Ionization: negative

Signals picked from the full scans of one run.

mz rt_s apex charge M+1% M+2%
577.305 357 5.1e0 - - -
145.929 357 1.0e1 - - -
133.011 357 7.1e0 - - -
836.339 358 2.5e1 1 72 -
574.257 358 8.1e0 - - -
546.076 359 3.7e1 - - -
518.074 359 3.1e1 - - -
183.013 359 1.6e1 - - -
691.960 360 3.8e1 - - -
1009.151 360 3.0e1 - - -
969.242 360 2.6e1 - - -
592.032 360 1.9e1 - - -
475.669 360 1.7e1 - - -
970.226 360 1.4e1 - - -
102.946 360 1.3e1 - - -
118.935 360 5.1e0 - - -
496.097 360 3.1e1 - - -
578.024 360 3.0e1 - - -
571.027 360 2.7e1 - - -
336.041 360 1.3e1 - - -
428.110 361 3.9e1 - - -
115.919 361 2.7e1 - - -
991.199 361 2.5e1 - - -
134.991 361 7.1e0 - - -
1011.145 361 1.4e1 - - -
196.885 361 1.4e1 - - -
677.138 361 1.3e1 - - -
179.892 361 6.1e0 - - -
428.103 362 2.8e1 - - -
629.960 362 7.1e0 - - -
353.107 363 2.9e1 - - -
178.977 363 5.8e0 - - -
100.932 363 1.8e1 - - -
531.023 363 1.2e1 - - -
430.118 364 3.1e1 - - -
521.337 365 2.6e1 - - -
115.923 365 2.3e1 - - -
678.154 365 1.0e1 - - -
146.935 365 1.3e1 - - -
563.334 365 1.2e1 - - -
